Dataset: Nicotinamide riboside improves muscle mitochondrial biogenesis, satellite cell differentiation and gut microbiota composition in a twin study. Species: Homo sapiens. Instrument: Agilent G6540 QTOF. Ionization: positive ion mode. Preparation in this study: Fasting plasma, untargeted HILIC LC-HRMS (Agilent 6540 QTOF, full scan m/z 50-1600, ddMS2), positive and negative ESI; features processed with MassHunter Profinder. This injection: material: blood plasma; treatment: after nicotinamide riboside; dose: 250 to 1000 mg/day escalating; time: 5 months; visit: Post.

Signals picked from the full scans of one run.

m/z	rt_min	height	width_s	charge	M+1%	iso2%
464.213	0.46	8.7e3	2	-	-	-
524.272	0.46	8.4e3	2	1	27	-
556.297	0.46	7.6e3	2	-	-	-
386.218	0.46	7.4e3	2	-	-	-
450.234	0.46	6.7e3	2	-	-	-
551.271	0.46	5.9e3	2	1	41	-
342.192	0.46	5.1e3	2	-	-	-
303.145	0.46	4.7e3	2	-	-	-
712.340	0.46	4.6e3	2	-	-	-
589.226	0.46	4.5e3	2	-	-	-
595.307	0.46	3.8e3	2	-	-	-
888.446	0.46	3.4e3	2	-	-	-
363.310	0.46	3.3e3	4	-	-	-
870.433	0.46	2.8e3	2	-	-	-
347.175	0.46	2.5e3	2	-	-	-
397.238	0.46	2.4e3	2	-	-	-
401.268	0.46	2.4e3	2	-	-	-
237.113	0.46	2.0e3	2	-	-	-
453.400	0.46	2.0e3	3	-	-	-
564.315	0.46	1.7e3	2	-	-	-
391.342	0.46	1.5e3	6	-	-	-
610.318	0.46	1.4e3	4	-	-	-
115.076	0.46	1.3e3	3	-	-	-
732.389	0.46	9.6e2	2	-	-	-
239.129	0.47	2.0e4	2	-	-	-
424.364	0.47	1.5e4	2	1	30	-
198.186	0.47	1.4e4	2	-	-	-
163.076	0.47	1.2e4	2	-	-	-
468.390	0.47	1.0e4	3	1	24	-
617.357	0.47	8.6e3	2	1	48	39
698.360	0.47	5.6e3	2	1	45	-
567.364	0.47	5.4e3	2	-	-	-
496.276	0.47	4.1e3	3	1	36	-
540.303	0.47	3.7e3	2	-	-	-
538.287	0.47	3.2e3	2	-	-	-
452.250	0.47	2.5e3	3	-	-	-
117.092	0.47	2.1e3	2	-	-	-
290.161	0.47	2.0e3	5	-	-	-
724.222	0.47	1.9e3	2	-	-	-
59.049	0.47	1.8e3	2	-	-	-
213.146	0.47	1.5e3	4	-	-	-
378.215	0.47	1.5e3	4	-	-	-
453.248	0.47	1.4e3	2	-	-	-
352.201	0.47	1.3e3	2	-	-	-
666.336	0.47	1.2e3	6	-	-	-
324.203	0.48	8.1e3	2	1	34	-
512.416	0.48	6.1e3	4	1	36	-
512.271	0.48	5.0e3	4	1	20	-
233.176	0.48	4.8e3	2	-	-	-
472.291	0.48	3.5e3	2	-	-	-
150.128	0.48	2.6e3	6	-	-	-
178.159	0.48	1.3e3	4	-	-	-
680.345	0.48	1.0e3	4	-	-	-
387.194	0.49	6.0e4	2	1	21	-
207.160	0.49	5.2e4	2	1	12	-
430.244	0.49	3.9e4	2	-	-	-
431.237	0.49	1.7e4	3	-	-	-
224.186	0.49	9.9e3	2	-	-	-
131.107	0.49	6.9e3	2	-	-	-
200.165	0.49	4.8e3	2	-	-	-
73.065	0.49	4.7e3	2	-	-	-
702.535	0.49	1.4e3	6	-	-	-
148.112	0.49	1.3e3	13	-	-	-
448.219	0.49	1.3e3	4	-	-	-
753.383	0.49	1.3e3	4	-	-	-
90.935	0.49	1.2e3	8	-	-	-
164.143	0.49	9.8e2	4	-	-	-
101.060	0.49	9.3e2	3	-	-	-
137.115	0.49	8.4e2	8	-	-	-
182.058	0.50	1.9e4	2	-	-	-
165.032	0.50	1.1e4	2	-	-	-
338.182	0.50	8.9e3	2	1	15	-
406.208	0.50	2.3e3	4	-	-	-
882.436	0.50	1.5e3	6	1	56	-
796.393	0.50	1.3e3	7	-	-	-
810.408	0.50	1.0e3	3	-	-	-
508.273	0.50	1.0e3	4	-	-	-
514.287	0.51	3.7e4	2	1	25	-
249.134	0.51	2.5e4	2	1	13	-
713.422	0.51	7.0e3	2	1	35	-
287.150	0.51	6.2e3	2	-	-	-
368.425	0.51	4.9e3	2	-	-	-
251.186	0.51	4.7e3	4	-	-	-
470.261	0.51	3.6e3	2	-	-	-
322.185	0.51	3.2e3	3	-	-	-
436.254	0.51	3.0e3	3	-	-	-
536.270	0.51	1.5e3	2	-	-	-
172.134	0.51	1.3e3	2	-	-	-
638.337	0.51	1.3e3	2	-	-	-
564.302	0.51	1.2e3	2	-	-	-
494.259	0.51	9.7e2	4	-	-	-
480.245	0.51	9.2e2	5	-	-	-
926.462	0.51	9.1e2	5	1	63	-
580.300	0.51	8.5e2	4	-	-	-
708.349	0.51	8.1e2	2	-	-	-
266.161	0.52	3.3e4	2	1	13	-
284.332	0.52	3.1e3	2	-	-	-
530.281	0.52	1.7e3	5	-	-	-
754.388	0.52	1.6e3	6	-	-	-
768.395	0.52	1.4e3	4	-	-	-
940.473	0.52	1.3e3	4	-	-	-
710.361	0.52	1.3e3	4	-	-	-
251.156	0.52	1.2e3	6	-	-	-
1012.497	0.52	1.1e3	4	1	60	-
766.387	0.52	9.3e2	2	-	-	-
1070.538	0.52	9.2e2	3	-	-	-
565.568	0.52	9.2e2	8	-	-	-
1056.521	0.52	8.7e2	4	-	-	-
466.228	0.52	8.1e2	3	-	-	-
256.179	0.52	7.9e2	5	-	-	-
452.215	0.53	1.8e3	2	-	-	-
111.117	0.53	1.3e3	4	-	-	-
311.316	0.53	1.3e3	5	-	-	-
884.445	0.53	1.2e3	5	-	-	-
270.316	0.53	1.0e3	2	-	-	-
162.128	0.53	1.0e3	20	-	-	-
826.404	0.53	8.8e2	2	-	-	-
667.338	0.53	8.5e2	4	-	-	-
1186.585	0.53	7.8e2	4	-	-	-
468.441	0.54	8.3e3	2	-	-	-
440.410	0.54	8.0e3	2	-	-	-
240.145	0.54	7.6e3	4	-	-	-
396.224	0.54	5.5e3	2	-	-	-
223.117	0.54	5.3e3	2	-	-	-
242.175	0.54	2.7e3	4	-	-	-
256.264	0.54	1.9e3	2	-	-	-
237.171	0.54	1.9e3	4	-	-	-
840.420	0.54	1.3e3	3	-	-	-
898.459	0.54	1.2e3	4	-	-	-
1014.509	0.54	1.2e3	3	1	49	-
475.219	0.54	9.3e2	2	-	-	-
726.389	0.54	8.4e2	4	-	-	-
896.452	0.54	8.0e2	4	-	-	-
193.144	0.55	3.7e3	2	-	-	-
850.541	0.55	2.2e3	4	1	61	-
425.775	0.55	1.4e3	4	-	-	-
1028.524	0.55	1.2e3	2	1	47	-
970.487	0.55	8.9e2	3	-	-	-
489.232	0.55	7.9e2	2	-	-	-
198.053	0.56	2.5e4	2	-	-	-
181.027	0.56	1.5e4	2	-	-	-
225.064	0.56	7.6e3	2	-	-	-
370.207	0.56	6.8e3	2	-	-	-
462.357	0.56	2.7e3	2	-	-	-
226.082	0.56	1.8e3	2	-	-	-
285.298	0.56	1.5e3	19	-	-	-
212.069	0.56	1.1e3	2	-	-	-
1100.547	0.56	1.0e3	3	-	-	-
1144.568	0.56	9.6e2	4	-	-	-
1158.587	0.56	7.9e2	4	-	-	-
230.248	0.57	1.3e3	3	-	-	-
642.330	0.57	8.9e2	4	-	-	-
751.618	0.58	2.3e3	2	-	-	-
625.441	0.58	1.3e3	2	-	-	-
426.321	0.58	1.2e3	2	-	-	-
114.091	0.59	6.1e5	2	1	6	-
227.175	0.59	3.3e4	2	-	-	-
220.146	0.59	1.3e4	2	-	-	-
776.537	0.59	2.2e3	2	-	-	-
96.080	0.59	1.8e3	3	-	-	-
362.298	0.59	1.8e3	2	-	-	-
451.424	0.59	1.3e3	2	-	-	-
223.152	0.59	9.4e2	5	-	-	-
302.136	0.60	5.1e3	2	1	25	-
103.955	0.61	6.8e3	67	-	-	-
402.357	0.61	2.1e3	3	1	29	-
430.388	0.61	1.7e3	3	-	-	-
312.324	0.61	1.1e3	6	-	-	-
316.321	0.61	8.7e2	10	-	-	-
503.324	0.62	9.4e3	2	1	29	35
284.171	0.62	8.4e3	2	-	-	-
267.144	0.62	6.6e3	2	-	-	-
252.167	0.62	2.5e3	3	-	-	-
328.196	0.62	9.6e2	2	-	-	-
216.159	0.62	8.3e2	4	-	-	-
358.259	0.63	8.0e3	2	1	18	-
243.288	0.63	1.2e3	24	-	-	-
226.178	0.63	1.2e3	18	-	-	-
183.988	0.63	1.1e3	22	-	-	-
144.174	0.64	2.4e3	2	-	-	-
567.365	0.65	1.5e3	2	-	-	-
280.245	0.65	9.8e2	4	-	-	-
183.986	0.65	8.7e2	10	-	-	-
460.255	0.66	2.1e3	2	-	-	-
378.326	0.66	9.6e2	22	-	-	-
315.115	0.66	8.3e2	3	-	-	-
226.217	0.66	8.2e2	6	-	-	-
228.232	0.67	1.4e4	3	1	18	-
393.757	0.67	1.4e3	3	2	66	-
300.291	0.67	1.0e3	3	-	-	-
130.159	0.68	1.5e4	3	1	11	-
170.154	0.68	3.0e3	2	-	-	-
97.969	0.68	1.3e3	6	-	-	-
641.440	0.68	8.0e2	2	-	-	-
280.248	0.68	8.0e2	6	-	-	-
228.196	0.69	3.8e3	57	-	-	-
360.237	0.69	1.6e3	6	-	-	-
181.133	0.69	1.2e3	16	-	-	-
239.083	0.69	8.4e2	6	-	-	-
344.227	0.71	2.8e3	3	-	-	-
